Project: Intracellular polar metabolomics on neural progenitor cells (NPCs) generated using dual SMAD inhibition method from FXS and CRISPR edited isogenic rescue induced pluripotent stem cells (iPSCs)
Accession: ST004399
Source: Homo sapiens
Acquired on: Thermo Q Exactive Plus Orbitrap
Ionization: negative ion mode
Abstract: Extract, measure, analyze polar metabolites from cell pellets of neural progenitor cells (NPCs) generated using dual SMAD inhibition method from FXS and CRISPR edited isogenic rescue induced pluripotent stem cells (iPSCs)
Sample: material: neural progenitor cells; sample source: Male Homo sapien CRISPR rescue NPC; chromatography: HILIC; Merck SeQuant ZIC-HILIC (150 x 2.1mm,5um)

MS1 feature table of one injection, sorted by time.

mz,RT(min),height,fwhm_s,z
484.880,9.16,1.7e5,13,1
154.959,9.16,9.9e4,52,-
143.070,9.16,9.5e4,61,-
171.040,9.16,7.5e4,19,-
170.081,9.16,6.9e4,11,-
384.912,9.17,1.0e5,10,1
480.900,9.17,7.0e4,10,1
650.040,9.17,6.2e4,13,-
71.012,9.19,4.2e5,37,-
442.963,9.19,1.7e5,15,1
284.974,9.19,9.5e4,14,-
99.007,9.21,5.9e5,29,-
154.050,9.21,9.5e4,26,-
370.869,9.21,9.2e4,25,1
520.940,9.21,9.0e4,14,1
310.902,9.23,2.9e5,17,-
239.140,9.23,2.0e5,41,-
156.943,9.23,1.9e5,30,-
173.008,9.23,1.6e5,16,-
94.982,9.23,1.5e5,17,-
166.050,9.23,1.3e5,80,-
234.921,9.23,1.2e5,15,-
288.909,9.23,1.1e5,13,-
311.902,9.23,7.5e4,14,-
388.892,9.23,6.8e4,23,-
94.950,9.23,6.3e4,10,-
174.954,9.26,4.8e5,30,-
292.892,9.26,3.9e5,22,-
155.946,9.26,2.8e5,30,-
233.924,9.26,1.8e5,26,-
194.939,9.26,1.5e5,19,-
118.003,9.26,1.0e5,33,-
90.985,9.26,1.0e5,13,-
293.891,9.26,8.0e4,23,1
187.097,9.26,7.8e4,11,-
174.961,9.28,1.2e5,17,-
88.011,9.28,1.2e5,23,-
123.901,9.28,1.1e5,50,-
142.040,9.28,9.1e4,23,-
213.078,9.28,8.4e4,9,-
165.077,9.28,8.1e4,19,-
189.041,9.28,7.4e4,17,-
141.066,9.28,7.2e4,26,-
328.925,9.28,7.1e4,22,1
179.034,9.28,6.9e4,23,-
78.973,9.28,6.6e4,16,-
294.888,9.28,6.5e4,23,-
176.082,9.28,6.5e4,9,-
134.972,9.28,6.3e4,7,-
152.034,9.28,6.2e4,19,-
80.964,9.31,5.6e5,36,-
124.039,9.31,5.4e5,51,-
110.035,9.31,4.2e5,13,-
99.019,9.31,2.9e5,14,-
94.003,9.31,2.1e5,7,-
166.061,9.31,1.9e5,14,-
97.039,9.31,1.9e5,13,-
135.030,9.31,1.7e5,6,-
96.055,9.31,1.7e5,13,-
76.003,9.31,1.6e5,6,-
138.030,9.31,1.5e5,13,-
174.066,9.31,1.5e5,24,-
191.057,9.31,1.5e5,22,-
111.055,9.31,1.4e5,19,-
151.061,9.31,1.3e5,11,-
140.045,9.31,1.1e5,11,-
191.093,9.31,1.1e5,27,-
203.057,9.31,1.0e5,17,-
135.066,9.31,9.1e4,13,-
137.046,9.31,8.7e4,6,-
178.072,9.31,8.5e4,9,-
126.018,9.31,7.9e4,16,-
218.068,9.31,6.4e4,7,-
136.039,9.31,6.2e4,10,-
474.934,9.31,1.0e5,12,1
138.066,9.33,2.0e5,17,-
101.019,9.33,9.9e4,6,-
150.041,9.33,9.6e4,47,-
172.969,9.33,9.1e4,42,-
344.976,9.33,7.7e4,14,-
94.976,9.35,1.8e5,11,-
396.957,9.35,1.6e5,13,-
158.035,9.38,1.1e5,24,-
180.033,9.38,6.8e4,11,-
172.051,9.38,6.8e4,9,-
153.029,9.38,6.6e4,14,-
167.996,9.40,2.4e5,11,-
303.013,9.40,2.2e5,7,-
74.992,9.40,1.2e5,14,-
176.057,9.40,1.0e5,47,-
323.078,9.40,6.5e4,11,-
229.083,9.41,2.1e5,16,1
313.977,9.41,1.5e5,7,-
444.032,9.41,7.3e4,7,-
136.050,9.43,6.2e5,22,-
355.933,9.43,5.4e5,7,1
108.019,9.43,4.8e5,19,-
340.998,9.43,2.7e5,7,-
261.029,9.43,2.4e5,12,1
391.955,9.43,2.2e5,6,1
296.966,9.43,1.8e5,7,1
134.071,9.43,1.6e5,13,-
433.911,9.43,1.6e5,7,1
297.963,9.43,1.5e5,6,-
139.050,9.43,1.4e5,27,-
176.046,9.43,1.4e5,9,-
186.040,9.43,1.2e5,10,-
178.061,9.43,1.2e5,13,-
260.089,9.43,1.2e5,9,-
451.921,9.43,1.1e5,6,1
156.056,9.43,9.4e4,11,-
469.932,9.43,7.5e4,7,1
213.078,9.43,7.3e4,9,-
155.045,9.43,6.9e4,17,-
212.057,9.43,6.7e4,9,-
373.944,9.43,3.9e5,7,1
281.031,9.43,3.9e5,7,-
233.078,9.43,2.2e5,9,1
219.062,9.45,2.5e5,6,-
306.989,9.45,2.5e5,5,-
193.035,9.45,2.3e5,10,-
324.946,9.45,1.7e5,6,-
384.967,9.45,1.5e5,7,1
148.990,9.45,1.2e5,7,-
164.082,9.45,1.1e5,23,-
266.034,9.45,9.4e4,8,-
276.084,9.45,9.3e4,5,-
422.088,9.45,1.1e5,4,1
270.968,9.45,1.0e5,7,-
246.073,9.45,6.4e4,7,-
420.964,9.45,6.2e4,7,-
103.002,9.47,4.4e5,13,-
294.881,9.47,4.3e5,4,-
297.955,9.47,3.2e5,6,-
390.869,9.47,2.9e5,4,1
236.988,9.47,2.8e5,5,-
235.913,9.47,2.8e5,5,1
313.891,9.47,2.6e5,4,1
372.858,9.47,2.5e5,5,1
253.924,9.47,1.9e5,5,-
236.910,9.47,1.7e5,4,-
314.965,9.47,1.6e5,4,1
408.879,9.47,1.6e5,4,1
254.921,9.47,1.5e5,5,-
348.912,9.47,1.5e5,4,-
176.943,9.47,1.4e5,6,-
279.945,9.47,1.3e5,6,-
357.922,9.47,1.3e5,6,-
314.888,9.47,1.2e5,4,-
259.971,9.47,1.1e5,9,-
337.000,9.47,9.7e4,6,-
426.890,9.47,8.6e4,4,-
163.024,9.47,8.0e4,13,-
167.001,9.47,6.8e4,13,-
295.880,9.47,6.6e4,6,-
254.928,9.47,6.3e4,3,-
111.044,9.47,6.2e4,9,-
606.075,9.48,5.1e5,6,-
235.991,9.48,7.8e4,6,-
219.978,9.50,1.2e5,17,-
326.989,9.50,1.1e5,7,-
316.877,9.50,9.6e4,4,-
181.050,9.50,6.7e4,6,-
157.030,9.50,6.7e4,14,-
374.847,9.50,3.5e5,5,1
392.857,9.50,1.3e5,5,1
434.813,9.50,8.9e4,6,1
377.922,9.52,9.3e4,8,-
256.917,9.52,8.1e4,4,-
357.947,9.52,6.9e4,10,-
356.999,9.55,1.4e5,16,-
132.963,9.55,1.0e5,7,-
154.086,9.55,7.9e4,26,-
108.019,9.57,4.9e5,6,-
107.024,9.57,4.3e5,6,-
94.003,9.57,1.9e5,6,-
150.030,9.57,1.8e5,4,-
134.071,9.57,1.4e5,11,-
200.057,9.57,9.8e4,11,-
176.046,9.57,8.2e4,9,-
95.060,9.57,6.9e4,11,-
152.034,9.57,6.7e4,6,-
97.181,9.57,6.5e4,22,-
457.888,9.57,8.0e4,17,-
98.972,9.59,2.6e5,9,-
182.996,9.59,2.3e5,27,-
210.007,9.59,2.0e5,14,-
96.964,9.59,1.7e5,16,-
96.999,9.59,9.5e4,20,-
163.049,9.59,8.9e4,9,-
129.031,9.62,4.6e5,121,-
96.971,9.62,2.7e5,10,-
386.969,9.62,2.3e5,10,1
314.905,9.62,1.8e5,27,-
152.926,9.62,1.6e5,14,-
118.950,9.62,1.3e5,24,-
238.977,9.62,1.2e5,10,-
146.024,9.62,9.3e4,33,-
308.969,9.62,7.0e4,10,-
132.041,9.62,6.8e4,7,-
221.060,9.64,4.6e5,13,1
308.992,9.64,1.9e5,9,1
480.982,9.64,1.9e5,13,1
275.022,9.64,1.6e5,9,1
178.939,9.64,8.5e4,24,-
122.043,9.64,6.6e4,13,-
244.059,9.64,6.2e4,10,-
158.924,9.67,4.8e5,24,-
72.992,9.67,3.6e5,17,-
96.959,9.67,3.4e5,16,-
196.975,9.67,1.7e5,24,-
89.013,9.67,1.4e5,14,-
136.948,9.67,1.1e5,44,-
200.093,9.67,9.5e4,6,-
230.991,9.67,8.7e4,19,-
114.026,9.67,7.5e4,34,-
185.154,9.67,6.5e4,7,-
414.846,9.69,4.5e5,21,-
168.990,9.69,4.1e5,17,-
196.894,9.69,2.5e5,33,-
512.823,9.69,2.2e5,20,-
133.029,9.69,1.4e5,9,-
96.055,9.69,1.2e5,6,-
196.950,9.69,1.1e5,23,-
224.094,9.69,1.0e5,7,-
317.058,9.69,9.9e4,11,1
390.900,9.69,8.8e4,16,-
227.104,9.69,8.5e4,7,-
113.034,9.69,8.4e4,14,-
198.917,9.69,8.3e4,22,-
277.033,9.69,6.6e4,6,-
272.947,9.71,2.9e5,26,-
89.036,9.71,1.8e5,42,-
130.929,9.71,1.1e5,9,-
78.955,9.71,1.0e5,10,-
152.045,9.71,9.7e4,17,-
136.961,9.71,8.4e4,19,-
436.828,9.72,7.5e4,24,-
93.033,9.74,5.1e5,6,-
460.053,9.74,2.6e5,14,1
80.962,9.74,1.6e5,26,-
166.061,9.74,1.5e5,9,-
161.082,9.74,1.4e5,9,-
133.024,9.74,1.0e5,6,-
181.060,9.74,9.6e4,11,-
176.943,9.74,8.0e4,11,-
209.030,9.74,6.7e4,7,-
171.077,9.74,6.4e4,17,-
292.924,9.76,6.0e5,22,-
254.936,9.76,3.0e5,24,1
474.813,9.76,1.5e5,23,-
163.049,9.76,9.3e4,6,-
120.995,9.76,7.9e4,6,-
437.177,9.76,7.5e4,29,-
123.901,9.76,6.8e4,10,-
409.146,9.78,1.6e5,29,-
395.130,9.78,6.7e4,30,-
289.033,9.81,2.9e5,13,1
423.162,9.81,1.6e5,30,1
174.040,9.81,1.0e5,17,-
395.846,9.81,7.7e4,16,-
412.870,9.81,6.8e4,24,-
454.813,9.83,1.4e5,15,1
139.937,9.83,8.9e4,24,-
109.941,9.83,8.2e4,20,-
454.839,9.83,7.5e4,26,-
144.056,9.86,1.9e5,7,-
78.965,9.86,1.6e5,16,-
177.077,9.86,1.6e5,7,-
173.046,9.86,1.5e5,7,-
190.073,9.86,1.4e5,7,-
158.046,9.86,1.2e5,7,-
149.008,9.86,9.9e4,17,-
185.111,9.86,8.7e4,20,-
94.982,9.86,8.1e4,6,-
376.835,9.86,7.7e4,16,-
157.030,9.86,6.6e4,7,-
308.058,9.86,6.2e4,37,-
183.974,9.86,6.2e4,10,-
535.038,9.86,2.1e5,11,-
560.141,9.86,1.2e5,10,1
394.846,9.88,5.3e5,19,-
152.985,9.88,2.7e5,14,-
436.802,9.88,1.0e5,18,-
94.976,9.88,7.3e4,10,-
208.017,9.88,7.0e4,10,-
157.013,9.88,6.1e4,16,-
325.009,9.90,6.8e4,9,-
328.937,9.91,3.2e5,11,1
406.914,9.91,7.3e4,13,-
346.948,9.93,1.5e5,10,-
78.955,9.93,1.4e5,27,-
568.055,9.93,1.4e5,12,1
150.041,9.93,7.2e4,23,-
282.020,9.95,2.4e5,8,2
74.992,9.95,1.5e5,22,-
139.039,9.95,8.1e4,19,-
172.969,9.95,7.6e4,17,-
154.050,9.95,7.2e4,26,-
643.026,9.96,8.5e4,11,1
529.956,9.96,7.0e4,16,-
527.958,9.98,3.9e5,17,-
263.475,9.98,1.8e5,10,-
545.969,9.98,8.2e4,19,1
152.034,9.98,7.3e4,20,-
117.045,9.98,6.6e4,10,-
323.029,9.98,1.4e5,16,-
93.008,10.00,5.5e5,7,-
147.067,10.00,5.3e5,39,-
150.066,10.00,5.3e5,39,-
144.056,10.00,3.9e5,27,-
173.046,10.00,3.6e5,6,-
160.051,10.00,3.5e5,11,-
214.073,10.00,2.5e5,37,-
158.046,10.00,2.3e5,27,-
135.055,10.00,2.2e5,39,-
164.045,10.00,2.1e5,6,-
123.019,10.00,2.1e5,11,-
108.055,10.00,2.1e5,11,-
225.089,10.00,2.0e5,6,1
228.089,10.00,1.9e5,5,-
119.060,10.00,1.8e5,37,-
164.082,10.00,1.7e5,11,-
200.093,10.00,1.7e5,27,-
185.082,10.00,1.6e5,6,-
138.030,10.00,1.6e5,37,-
191.057,10.00,1.4e5,10,-
89.013,10.00,1.3e5,10,-
211.073,10.00,1.3e5,6,-
367.080,10.00,1.3e5,12,-
178.061,10.00,1.2e5,29,-
143.045,10.00,1.1e5,11,-
147.055,10.00,1.1e5,7,-
226.073,10.00,1.1e5,6,-
203.093,10.00,1.1e5,10,-
244.084,10.00,1.1e5,6,-
199.062,10.00,9.9e4,6,-
176.057,10.00,9.7e4,13,-
484.042,10.00,9.1e4,16,-
94.040,10.00,8.2e4,7,-
170.046,10.00,8.2e4,23,-
153.066,10.00,7.9e4,7,-
192.087,10.00,7.5e4,26,-
223.073,10.00,7.4e4,6,-
267.100,10.00,6.6e4,6,-
316.954,10.00,6.4e4,40,-
289.115,10.00,9.4e4,11,-
227.104,10.00,6.3e4,11,-
418.093,10.02,5.2e5,9,1
93.033,10.02,5.0e5,20,-
181.536,10.02,2.9e5,10,-
396.054,10.02,2.3e5,10,-
90.985,10.02,2.0e5,11,-
124.006,10.02,1.1e5,19,-
528.960,10.02,1.0e5,16,-
189.051,10.02,9.5e4,13,-
386.064,10.03,2.5e5,12,1
463.063,10.03,1.2e5,10,-
563.982,10.03,6.5e4,11,-
159.541,10.05,2.7e5,11,-
254.078,10.05,1.7e5,9,-
96.971,10.05,1.6e5,7,-
74.992,10.05,1.2e5,11,-
132.037,10.05,9.9e4,11,-
320.092,10.05,7.9e4,11,-
406.038,10.05,7.3e4,11,-
501.035,10.05,6.4e4,14,-
504.016,10.05,5.2e5,12,1
317.099,10.05,7.7e4,11,-
420.001,10.05,7.0e4,14,-
158.081,10.07,2.6e5,11,-
536.069,10.07,1.4e5,11,1
175.024,10.07,1.1e5,36,-
138.055,10.07,9.4e4,69,-
141.066,10.07,7.3e4,10,-
486.005,10.08,6.1e4,11,-
209.056,10.10,4.4e5,16,-
125.034,10.10,3.6e5,17,-
202.072,10.10,3.5e5,37,-
86.023,10.10,3.1e5,40,-
94.003,10.10,3.1e5,6,-
99.019,10.10,3.0e5,29,-
114.018,10.10,2.4e5,19,-
138.066,10.10,2.3e5,16,-
228.051,10.10,2.3e5,12,-
528.046,10.10,2.3e5,13,1
166.061,10.10,1.8e5,17,-
96.055,10.10,1.5e5,13,-
146.054,10.10,1.3e5,10,-
176.046,10.10,1.2e5,24,-
140.045,10.10,1.1e5,9,-
98.035,10.10,1.1e5,6,-
165.077,10.10,1.1e5,7,-
165.066,10.10,1.0e5,27,-
100.003,10.10,8.7e4,9,-
179.019,10.10,7.9e4,13,-
171.077,10.10,7.6e4,7,-
185.046,10.10,7.4e4,9,-
117.054,10.10,7.0e4,9,-
199.073,10.10,6.7e4,10,-
